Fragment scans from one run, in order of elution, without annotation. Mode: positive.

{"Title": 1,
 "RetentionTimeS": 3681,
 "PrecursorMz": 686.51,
 "mz": [363.289, 261.257, 149.023, 175.133, 205.195, 359.028, 651.532, 233.174, 364.293, 165.164, 151.148, 157.122, 179.179, 285.009, 299.061, 262.261, 652.537, 360.029],
 "relInt": [100, 79, 62, 57, 42, 31, 27, 26, 26, 25, 23, 23, 21, 19, 18, 15, 14, 13]}

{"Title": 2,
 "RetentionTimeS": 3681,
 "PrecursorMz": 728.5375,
 "mz": [175.133, 233.175, 157.122, 167.034, 559.188, 184.073, 291.216, 503.124, 255.232, 176.136, 227.200, 159.138, 560.187, 234.178, 173.117, 679.460, 621.420, 225.043],
 "relInt": [100, 48, 36, 19, 19, 17, 11, 11, 10, 10, 10, 9, 8, 7, 7, 7, 7, 6]}

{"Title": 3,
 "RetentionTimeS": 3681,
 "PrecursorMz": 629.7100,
 "mz": [227.200, 175.133, 228.204, 149.023, 157.122, 233.174, 133.086, 413.267],
 "relInt": [100, 26, 18, 16, 11, 11, 4, 3]}

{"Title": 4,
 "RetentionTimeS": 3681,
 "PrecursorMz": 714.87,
 "mz": [227.200, 175.133, 233.175, 157.122, 149.023, 299.061, 225.043, 162.022, 160.043, 291.216, 283.262, 176.136, 159.138, 285.009, 309.227, 585.440, 223.064, 367.268],
 "relInt": [100, 88, 36, 32, 19, 12, 10, 10, 10, 9, 8, 8, 8, 7, 7, 6, 6, 6]}

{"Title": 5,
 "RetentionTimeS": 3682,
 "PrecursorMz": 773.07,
 "mz": [239.095, 225.043, 299.061, 221.084, 240.095, 167.055, 300.062, 226.043, 184.073, 175.133, 227.022, 241.092, 301.059, 295.103, 227.041, 222.085, 355.070, 413.266],
 "relInt": [100, 79, 60, 27, 23, 21, 18, 15, 13, 12, 11, 10, 8, 8, 6, 6, 5, 5]}

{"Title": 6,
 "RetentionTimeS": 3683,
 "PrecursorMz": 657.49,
 "mz": [175.133, 227.200, 233.175, 157.122, 145.101, 228.204, 171.117, 291.217, 173.133, 159.117, 176.136, 293.226, 159.138, 157.102, 143.086, 185.132, 227.179, 234.178],
 "relInt": [100, 61, 45, 37, 11, 11, 11, 10, 10, 10, 9, 9, 9, 9, 8, 8, 8, 7]}

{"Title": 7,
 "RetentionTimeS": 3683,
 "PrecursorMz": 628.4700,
 "mz": [227.200, 175.133, 228.204, 233.174, 327.289, 339.289, 296.294, 314.305, 608.597, 278.284, 591.537, 609.602, 291.217, 341.304, 355.070, 592.541, 283.263, 313.274],
 "relInt": [100, 24, 17, 10, 5, 5, 5, 4, 4, 4, 3, 3, 3, 3, 2, 2, 2, 2]}

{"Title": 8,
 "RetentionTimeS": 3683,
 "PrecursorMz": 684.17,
 "mz": [175.133, 359.028, 363.289, 149.023, 285.009, 261.258, 157.122, 233.175, 355.069, 513.245, 299.062, 514.244, 225.043, 651.534, 360.028, 457.180, 205.195, 223.064],
 "relInt": [100, 81, 72, 70, 65, 63, 51, 47, 44, 43, 43, 37, 31, 25, 25, 24, 21, 21]}

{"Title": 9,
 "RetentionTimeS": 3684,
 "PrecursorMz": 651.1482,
 "mz": [175.133, 343.055, 233.175, 157.122, 469.195, 242.247, 227.200, 344.059, 261.258, 171.138, 291.216, 264.268, 176.136, 159.138, 309.278, 149.024, 405.300, 151.148],
 "relInt": [100, 62, 43, 40, 26, 25, 16, 14, 11, 11, 11, 10, 9, 9, 8, 8, 7, 7]}

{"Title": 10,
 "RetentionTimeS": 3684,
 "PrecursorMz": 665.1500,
 "mz": [495.265, 175.133, 359.028, 439.203, 496.270, 233.174, 157.122, 227.200, 551.331, 440.205, 552.335, 278.285, 497.274, 225.042, 149.024, 299.061, 285.009, 149.045],
 "relInt": [100, 84, 43, 43, 38, 34, 32, 28, 22, 18, 11, 11, 11, 10, 10, 9, 9, 9]}

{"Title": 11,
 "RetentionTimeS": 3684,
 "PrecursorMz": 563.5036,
 "mz": [59.050, 87.045, 57.034, 117.091, 89.060, 95.086, 81.070, 115.076, 71.086, 99.081, 57.071, 83.086, 69.071, 109.102, 97.102, 133.086, 85.102, 67.055],
 "relInt": [100, 19, 16, 13, 12, 10, 9, 8, 8, 7, 7, 6, 6, 6, 5, 4, 4, 3]}

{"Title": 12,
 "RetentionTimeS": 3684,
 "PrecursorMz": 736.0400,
 "mz": [184.073, 175.133, 227.200, 233.175, 157.122, 255.232, 174.992, 167.034, 251.000, 185.077, 291.216, 176.136, 159.138, 505.335, 228.204, 679.460, 563.377, 309.228],
 "relInt": [100, 64, 37, 32, 31, 15, 14, 8, 8, 8, 7, 7, 7, 6, 6, 5, 5, 5]}

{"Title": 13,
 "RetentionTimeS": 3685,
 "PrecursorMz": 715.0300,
 "mz": [227.200, 175.133, 233.175, 157.122, 149.023, 299.061, 159.138, 176.136, 291.216, 173.117, 283.264, 679.456, 234.179, 585.444, 225.043, 367.268, 251.185, 160.043],
 "relInt": [100, 73, 34, 33, 17, 8, 8, 8, 7, 6, 6, 6, 6, 6, 6, 5, 5, 5]}

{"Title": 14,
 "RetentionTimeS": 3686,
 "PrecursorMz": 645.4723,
 "mz": [175.133, 157.122, 233.174, 227.200, 447.291, 563.377, 149.023, 171.117, 159.138, 505.333, 621.420, 173.132, 145.101, 291.215, 201.163, 389.251, 361.273, 173.117],
 "relInt": [100, 48, 35, 25, 14, 13, 13, 11, 10, 10, 9, 9, 9, 9, 9, 5, 5, 5]}

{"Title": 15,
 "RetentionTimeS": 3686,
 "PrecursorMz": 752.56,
 "mz": [175.133, 227.200, 233.175, 157.122, 225.043, 299.062, 239.095, 291.216, 413.266, 184.074, 367.269, 355.072, 159.138, 228.205, 176.136, 167.056, 359.027, 234.178],
 "relInt": [100, 74, 51, 30, 25, 25, 22, 12, 11, 10, 9, 9, 9, 9, 8, 8, 7, 7]}

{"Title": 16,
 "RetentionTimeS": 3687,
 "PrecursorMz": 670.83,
 "mz": [227.200, 363.289, 261.257, 175.133, 149.023, 233.175, 205.195, 157.122, 151.148, 165.164, 364.293, 651.534, 179.180, 262.261, 191.179, 652.540, 149.132, 359.028],
 "relInt": [100, 64, 52, 40, 34, 21, 21, 17, 16, 15, 15, 14, 13, 12, 11, 10, 9, 9]}

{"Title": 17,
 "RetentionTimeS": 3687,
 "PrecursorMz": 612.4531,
 "mz": [227.200, 175.133, 577.518, 327.289, 325.273, 285.009, 157.122, 233.175, 313.273, 578.523, 339.289, 355.069, 579.534, 299.062, 354.336, 149.023, 356.069, 228.203],
 "relInt": [100, 68, 58, 57, 48, 34, 31, 31, 28, 27, 27, 23, 23, 16, 15, 14, 12, 12]}

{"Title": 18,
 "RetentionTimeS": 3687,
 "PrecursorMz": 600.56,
 "mz": [313.273, 327.289, 175.133, 565.518, 563.503, 325.274, 157.122, 314.277, 566.521, 233.175, 564.505, 328.292, 137.133, 326.278, 255.232, 149.023, 151.148, 311.259],
 "relInt": [100, 72, 53, 48, 32, 26, 22, 21, 20, 18, 17, 17, 11, 9, 9, 8, 7, 5]}

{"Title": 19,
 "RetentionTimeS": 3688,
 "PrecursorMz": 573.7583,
 "mz": [175.133, 299.258, 157.122, 233.175, 313.273, 182.191, 300.261, 413.267, 227.200, 149.023, 123.117, 133.086, 176.136, 314.278, 228.204, 291.215, 159.138, 251.185],
 "relInt": [100, 72, 45, 37, 32, 16, 15, 15, 13, 11, 11, 10, 9, 9, 9, 8, 8, 6]}

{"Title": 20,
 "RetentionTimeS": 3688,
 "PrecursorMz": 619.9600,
 "mz": [175.133, 157.122, 233.174, 227.201, 149.023, 505.335, 176.137, 133.086, 563.379, 339.289, 159.138, 447.292, 291.216, 389.251, 229.141, 173.118, 234.178, 564.380],
 "relInt": [100, 50, 35, 17, 15, 12, 12, 11, 11, 9, 9, 8, 8, 8, 7, 6, 6, 6]}

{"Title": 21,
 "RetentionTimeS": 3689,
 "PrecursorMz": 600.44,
 "mz": [313.273, 327.289, 175.133, 565.519, 563.503, 157.122, 233.175, 325.273, 314.277, 566.522, 149.023, 564.506, 328.292, 255.231, 137.133, 326.277, 299.258, 447.292],
 "relInt": [100, 78, 61, 50, 33, 31, 30, 29, 23, 23, 18, 18, 17, 14, 10, 10, 7, 7]}

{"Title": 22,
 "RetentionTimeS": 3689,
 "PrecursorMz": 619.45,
 "mz": [175.133, 157.122, 233.174, 227.201, 176.136, 133.086, 251.185, 159.138, 339.289, 149.023, 291.216, 447.293, 505.334, 367.269, 563.373, 309.226, 135.117, 133.101],
 "relInt": [100, 48, 39, 18, 11, 9, 9, 9, 8, 8, 8, 7, 7, 7, 7, 6, 6, 4]}

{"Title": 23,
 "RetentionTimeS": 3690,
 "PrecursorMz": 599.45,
 "mz": [313.273, 327.289, 175.133, 565.518, 563.503, 325.273, 157.122, 233.175, 564.507, 149.023, 314.277, 255.232, 566.522, 328.293, 137.132, 326.277, 227.200, 447.293],
 "relInt": [100, 81, 59, 51, 39, 35, 29, 23, 20, 19, 18, 16, 16, 15, 13, 10, 10, 8]}

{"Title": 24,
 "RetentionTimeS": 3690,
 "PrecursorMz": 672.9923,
 "mz": [227.200, 233.175, 228.204, 262.260, 363.289, 364.291, 261.257, 283.264, 291.215, 365.298, 234.178, 367.268, 205.194, 652.534, 653.541, 225.042, 293.226],
 "relInt": [100, 17, 17, 6, 5, 5, 5, 5, 5, 3, 3, 3, 3, 3, 2, 2, 2]}

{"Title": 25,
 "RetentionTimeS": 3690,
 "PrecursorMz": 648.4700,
 "mz": [233.174, 227.201, 278.284, 251.185, 291.217, 264.268, 363.288, 425.310, 309.228, 234.177, 259.243, 367.269, 361.277, 279.288, 233.153, 215.164, 505.335, 189.164],
 "relInt": [100, 47, 32, 18, 18, 14, 14, 11, 11, 8, 7, 7, 6, 6, 6, 5, 5, 5]}

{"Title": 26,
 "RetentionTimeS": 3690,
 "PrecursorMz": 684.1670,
 "mz": [175.133, 149.023, 363.289, 261.257, 359.028, 157.122, 233.174, 285.009, 355.069, 299.061, 360.028, 225.043, 205.195, 651.536, 165.164, 460.361, 514.250, 151.148],
 "relInt": [100, 67, 57, 54, 53, 45, 38, 34, 25, 22, 19, 19, 17, 16, 16, 15, 15, 12]}

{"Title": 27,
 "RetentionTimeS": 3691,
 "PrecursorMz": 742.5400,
 "mz": [299.061, 175.133, 359.028, 413.266, 285.009, 233.174, 227.200, 184.073, 157.122, 355.069, 300.062, 344.975, 225.043, 167.056, 239.094, 301.060, 360.028, 301.140],
 "relInt": [100, 90, 49, 48, 48, 45, 43, 42, 39, 31, 28, 23, 22, 21, 17, 16, 15, 12]}

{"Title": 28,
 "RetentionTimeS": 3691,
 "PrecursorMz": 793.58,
 "mz": [175.133, 233.175, 184.073, 299.061, 291.216, 307.263, 227.200, 176.136, 225.042, 285.008, 359.029, 355.068, 737.500, 234.178, 173.060, 309.227, 367.269, 621.418],
 "relInt": [100, 47, 43, 13, 13, 12, 12, 11, 11, 8, 7, 7, 6, 6, 6, 6, 6, 6]}

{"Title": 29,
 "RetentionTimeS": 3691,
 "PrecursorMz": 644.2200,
 "mz": [175.133, 233.175, 157.122, 145.101, 171.117, 255.232, 149.023, 133.101, 185.133, 159.117, 157.102, 293.226, 311.235, 621.420, 173.133, 227.179, 291.216, 201.163],
 "relInt": [100, 41, 36, 18, 16, 16, 16, 16, 15, 15, 14, 14, 13, 13, 13, 12, 11, 11]}

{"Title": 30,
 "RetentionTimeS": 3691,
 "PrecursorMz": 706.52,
 "mz": [453.219, 635.422, 327.078, 579.359, 227.200, 233.174, 509.282, 454.222, 580.364, 291.215, 328.081, 299.061, 309.226, 316.320, 199.169, 691.478, 255.231, 225.042],
 "relInt": [100, 91, 75, 67, 63, 49, 37, 31, 29, 14, 12, 11, 10, 10, 9, 8, 8, 8]}

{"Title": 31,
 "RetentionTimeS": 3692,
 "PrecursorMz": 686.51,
 "mz": [149.023, 175.133, 363.289, 261.257, 359.028, 157.122, 233.174, 285.009, 205.195, 299.062, 255.232, 355.069, 225.043, 360.028, 151.148, 165.164, 651.535, 364.293],
 "relInt": [100, 95, 78, 76, 46, 44, 38, 26, 25, 24, 22, 21, 21, 21, 20, 19, 19, 18]}

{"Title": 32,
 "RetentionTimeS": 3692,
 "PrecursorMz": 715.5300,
 "mz": [227.200, 175.133, 233.175, 157.122, 149.023, 228.204, 679.457, 291.215, 447.292, 563.375, 621.418, 159.138, 367.269, 505.334, 389.249, 299.061, 225.042, 176.137],
 "relInt": [100, 59, 27, 21, 18, 11, 8, 8, 7, 7, 6, 6, 6, 5, 5, 5, 5, 5]}

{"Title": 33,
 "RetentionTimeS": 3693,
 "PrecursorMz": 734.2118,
 "mz": [184.073, 175.133, 233.174, 157.122, 227.200, 174.992, 255.232, 176.136, 185.077, 291.216, 251.000, 159.138, 167.034, 341.305, 187.075, 309.227, 251.184, 173.117],
 "relInt": [100, 54, 27, 22, 20, 11, 6, 6, 6, 6, 6, 5, 5, 4, 4, 4, 3, 3]}

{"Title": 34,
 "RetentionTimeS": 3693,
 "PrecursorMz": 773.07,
 "mz": [239.095, 225.043, 299.061, 221.084, 184.073, 167.055, 240.095, 300.062, 226.043, 175.133, 227.022, 241.092, 301.059, 645.407, 295.103, 413.266, 227.041, 233.175],
 "relInt": [100, 79, 57, 27, 24, 23, 22, 16, 15, 14, 11, 10, 9, 8, 7, 7, 7, 7]}

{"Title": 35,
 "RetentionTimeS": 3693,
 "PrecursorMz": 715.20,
 "mz": [227.200, 175.133, 233.174, 157.122, 149.023, 228.204, 291.215, 176.136, 447.292, 159.138, 225.043, 299.061, 505.336, 234.178, 679.457, 309.227, 283.263, 367.270],
 "relInt": [100, 71, 32, 29, 15, 12, 8, 7, 6, 6, 6, 5, 5, 5, 5, 4, 4, 4]}

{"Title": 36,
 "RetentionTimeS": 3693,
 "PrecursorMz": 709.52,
 "mz": [175.133, 227.200, 233.174, 635.422, 157.122, 509.281, 636.426, 597.443, 510.285, 598.446, 453.219, 291.216, 176.136, 149.023, 228.204, 579.361, 184.073, 327.078],
 "relInt": [100, 60, 46, 44, 39, 28, 25, 24, 12, 12, 12, 12, 12, 11, 11, 11, 10, 9]}

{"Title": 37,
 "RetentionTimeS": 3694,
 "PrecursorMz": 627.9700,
 "mz": [227.200, 175.133, 228.204, 233.174, 327.289, 339.289, 591.531, 278.283, 296.295, 314.306, 608.598, 355.070, 592.533, 609.601, 293.225, 283.263, 285.010, 341.303],
 "relInt": [100, 23, 15, 13, 9, 8, 8, 6, 6, 5, 4, 4, 3, 3, 3, 2, 2, 2]}

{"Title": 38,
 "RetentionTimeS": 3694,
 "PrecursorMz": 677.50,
 "mz": [511.243, 455.180, 175.133, 399.117, 233.175, 157.122, 565.290, 149.023, 288.290],
 "relInt": [100, 40, 17, 9, 7, 7, 3, 3, 2]}

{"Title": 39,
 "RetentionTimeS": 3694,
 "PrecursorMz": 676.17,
 "mz": [175.133, 157.122, 233.175, 565.290, 227.200, 149.023, 439.148, 228.204, 176.136, 291.215, 159.138, 383.088, 621.417, 299.062, 566.293, 563.375, 278.284, 251.185],
 "relInt": [100, 43, 38, 22, 20, 17, 14, 14, 13, 11, 10, 9, 8, 8, 7, 7, 7, 6]}

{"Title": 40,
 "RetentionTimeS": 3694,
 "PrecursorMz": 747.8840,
 "mz": [184.073, 175.133, 233.174, 157.122, 227.200, 185.077, 413.267, 176.136, 159.138, 679.460, 737.498, 505.335, 563.378, 187.075, 291.214, 447.292, 159.117, 621.418],
 "relInt": [100, 45, 22, 18, 7, 6, 5, 5, 5, 4, 4, 4, 4, 4, 4, 3, 3, 3]}

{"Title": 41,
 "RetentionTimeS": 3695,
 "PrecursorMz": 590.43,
 "mz": [175.133, 157.122, 233.174, 149.023, 133.086, 290.284, 413.268, 285.010, 310.311, 262.253, 176.136, 123.117, 292.299, 227.201, 309.279, 159.138, 125.000, 299.061],
 "relInt": [100, 52, 29, 26, 23, 18, 13, 11, 11, 11, 10, 9, 8, 8, 8, 7, 7, 5]}

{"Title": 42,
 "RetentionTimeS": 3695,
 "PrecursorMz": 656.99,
 "mz": [175.133, 227.200, 233.174, 157.122, 293.226, 171.117, 159.117, 145.101, 157.102, 311.235, 199.148, 223.148, 185.132, 201.164, 209.132, 143.085, 183.117, 169.101],
 "relInt": [100, 69, 43, 41, 23, 20, 19, 18, 16, 15, 15, 13, 13, 13, 13, 12, 12, 12]}

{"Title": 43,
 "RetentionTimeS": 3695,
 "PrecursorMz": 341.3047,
 "mz": [57.071, 71.086, 69.071, 95.086, 85.102, 83.086, 97.102, 81.070, 109.101, 87.045, 57.034, 67.055, 89.060, 55.055, 123.117, 121.101, 111.117, 59.050],
 "relInt": [100, 97, 59, 56, 53, 53, 46, 46, 35, 27, 24, 23, 22, 21, 16, 15, 15, 15]}

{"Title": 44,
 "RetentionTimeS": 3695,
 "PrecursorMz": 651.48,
 "mz": [175.133, 343.055, 233.174, 157.122, 469.196, 242.247, 344.058, 227.200, 311.236, 293.226, 470.200, 176.136, 171.138, 149.023, 264.267, 291.215, 359.028, 159.137],
 "relInt": [100, 80, 48, 38, 36, 28, 20, 17, 16, 16, 14, 13, 12, 11, 10, 10, 10, 9]}

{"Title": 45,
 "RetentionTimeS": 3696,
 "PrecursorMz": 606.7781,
 "mz": [175.133, 157.122, 233.175, 294.279, 133.086, 313.273, 227.200, 176.136, 149.023, 339.291, 159.138, 324.289, 325.272, 291.216, 327.289, 309.226, 285.009, 309.279],
 "relInt": [100, 48, 40, 39, 21, 15, 12, 12, 11, 11, 11, 10, 10, 9, 8, 8, 8, 8]}

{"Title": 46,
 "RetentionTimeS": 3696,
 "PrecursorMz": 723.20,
 "mz": [175.133, 233.175, 157.122, 453.219, 184.073, 579.360, 327.078, 580.364, 227.200, 454.223, 176.136, 495.265, 291.213, 159.138, 199.169, 679.462, 367.269, 309.226],
 "relInt": [100, 46, 43, 39, 37, 34, 24, 16, 16, 13, 12, 11, 10, 10, 9, 9, 8, 8]}

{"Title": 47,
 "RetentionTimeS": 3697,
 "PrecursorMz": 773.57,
 "mz": [239.095, 225.043, 299.061, 184.073, 175.133, 167.055, 221.084, 240.095, 645.406, 300.062, 233.175, 226.043, 227.022, 241.092, 413.266, 301.059, 646.411, 355.069],
 "relInt": [100, 79, 63, 59, 36, 25, 24, 23, 20, 18, 17, 16, 12, 11, 11, 9, 8, 7]}

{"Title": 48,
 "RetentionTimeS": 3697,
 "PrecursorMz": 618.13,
 "mz": [175.133, 157.122, 233.174, 227.200, 505.334, 176.136, 287.236, 133.086, 159.138, 447.294, 563.372, 291.216, 309.227, 173.117, 327.289, 389.250, 149.023, 328.292],
 "relInt": [100, 42, 37, 14, 9, 8, 8, 8, 8, 7, 7, 6, 6, 6, 6, 6, 5, 5]}

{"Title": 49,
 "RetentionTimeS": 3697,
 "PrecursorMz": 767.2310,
 "mz": [175.133, 233.175, 167.034, 185.081, 227.200, 299.061, 199.169, 159.138, 176.136, 291.213, 355.070, 285.009, 255.232, 171.138, 234.178, 695.553, 225.043, 359.028],
 "relInt": [100, 47, 31, 26, 23, 13, 13, 12, 10, 10, 9, 8, 8, 8, 8, 8, 7, 7]}

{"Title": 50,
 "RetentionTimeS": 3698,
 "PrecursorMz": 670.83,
 "mz": [227.200, 175.133, 149.023, 363.289, 233.174, 261.257, 157.122, 285.009, 293.226, 205.195, 299.063, 359.027, 282.278, 145.101, 361.027, 211.148, 360.029, 171.117],
 "relInt": [100, 36, 28, 18, 16, 15, 13, 10, 9, 8, 8, 7, 7, 7, 7, 7, 7, 7]}

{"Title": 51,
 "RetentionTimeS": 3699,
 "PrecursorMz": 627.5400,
 "mz": [227.200, 175.133, 149.023, 228.204, 157.122, 233.174, 339.289, 293.226, 327.289, 131.085, 311.233, 157.102, 133.102, 185.133, 145.101, 171.116, 173.133, 591.529],
 "relInt": [100, 23, 17, 12, 10, 7, 7, 6, 5, 5, 4, 4, 4, 4, 4, 4, 4, 4]}

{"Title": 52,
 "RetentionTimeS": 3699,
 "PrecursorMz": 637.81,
 "mz": [175.133, 233.175, 339.289, 157.122, 399.117, 525.258, 343.055, 603.534, 149.023, 526.262, 469.195, 291.216, 400.120, 176.136, 159.138, 367.269, 135.117, 340.292],
 "relInt": [100, 45, 44, 43, 36, 31, 30, 23, 19, 14, 12, 10, 10, 9, 9, 8, 8, 7]}

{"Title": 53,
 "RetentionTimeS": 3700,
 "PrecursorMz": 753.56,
 "mz": [175.133, 227.200, 233.175, 157.122, 225.043, 239.095, 299.061, 621.417, 291.216, 447.293, 505.334, 563.376, 679.459, 228.204, 737.505, 167.055, 389.250, 159.138],
 "relInt": [100, 60, 52, 40, 31, 30, 28, 14, 13, 13, 13, 12, 11, 11, 10, 10, 10, 9]}

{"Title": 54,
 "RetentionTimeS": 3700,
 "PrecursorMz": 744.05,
 "mz": [175.133, 184.073, 285.009, 299.061, 157.122, 233.175, 413.266, 227.200, 355.070, 359.028, 300.062, 225.042, 301.060, 286.009, 360.029, 167.055, 239.095, 414.270],
 "relInt": [100, 88, 44, 43, 41, 39, 37, 32, 31, 29, 20, 18, 16, 15, 15, 12, 12, 12]}

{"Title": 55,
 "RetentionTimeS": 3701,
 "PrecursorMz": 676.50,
 "mz": [175.133, 565.290, 439.149, 157.122, 233.175, 383.086, 566.292, 509.227, 149.023, 440.152, 227.200, 505.333, 563.375, 621.418, 159.138, 176.136, 291.217, 299.062],
 "relInt": [100, 63, 49, 41, 38, 24, 23, 17, 16, 12, 11, 11, 10, 9, 9, 9, 8, 6]}

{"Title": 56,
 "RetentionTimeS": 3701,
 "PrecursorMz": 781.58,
 "mz": [393.297, 175.133, 413.266, 227.200, 233.174, 255.232, 737.503, 301.141, 184.073, 679.462, 264.268, 299.062, 291.216, 447.292, 621.417, 505.333, 176.136, 225.043],
 "relInt": [100, 84, 46, 39, 35, 18, 13, 11, 11, 10, 9, 9, 9, 8, 8, 8, 8, 8]}

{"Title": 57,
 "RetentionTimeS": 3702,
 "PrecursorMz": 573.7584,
 "mz": [175.133, 299.258, 157.122, 233.174, 313.273, 149.023, 300.261, 182.190, 133.086, 260.164, 227.201, 413.266, 123.117, 176.136, 312.261, 137.132, 389.250, 159.138],
 "relInt": [100, 73, 48, 34, 23, 19, 18, 16, 15, 14, 14, 13, 13, 10, 9, 9, 9, 8]}

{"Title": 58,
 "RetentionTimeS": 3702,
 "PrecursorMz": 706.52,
 "mz": [453.218, 635.422, 327.078, 579.360, 227.200, 233.174, 509.282, 454.221, 580.362, 328.081, 299.061, 199.169, 291.216, 691.481, 455.225, 592.307, 255.232, 679.459],
 "relInt": [100, 91, 76, 68, 49, 40, 33, 29, 24, 13, 8, 7, 7, 7, 7, 6, 5, 5]}

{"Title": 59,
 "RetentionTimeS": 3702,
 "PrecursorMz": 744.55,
 "mz": [184.073, 175.133, 299.061, 233.174, 157.122, 285.009, 227.200, 413.266, 355.070, 359.028, 300.063, 225.043, 286.009, 360.028, 301.059, 356.071, 361.027, 159.138],
 "relInt": [100, 79, 40, 35, 34, 33, 32, 27, 23, 21, 20, 13, 11, 11, 10, 9, 7, 7]}

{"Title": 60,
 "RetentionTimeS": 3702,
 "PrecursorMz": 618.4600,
 "mz": [175.133, 157.122, 233.174, 287.236, 227.200, 133.086, 176.136, 159.138, 328.292, 149.023, 309.228, 173.132, 367.270, 173.117, 291.216, 563.374, 447.292, 133.102],
 "relInt": [100, 45, 36, 14, 13, 11, 10, 9, 8, 8, 7, 7, 7, 7, 7, 6, 6, 5]}

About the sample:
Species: Theonella swinhoei
Mass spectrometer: Q Exactive
Preparation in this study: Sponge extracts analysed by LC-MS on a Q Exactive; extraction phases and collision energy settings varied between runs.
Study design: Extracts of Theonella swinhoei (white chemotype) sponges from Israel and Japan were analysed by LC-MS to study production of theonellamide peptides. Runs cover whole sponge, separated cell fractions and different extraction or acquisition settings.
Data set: Theonella swinhoei (white chemotype)
MassIVE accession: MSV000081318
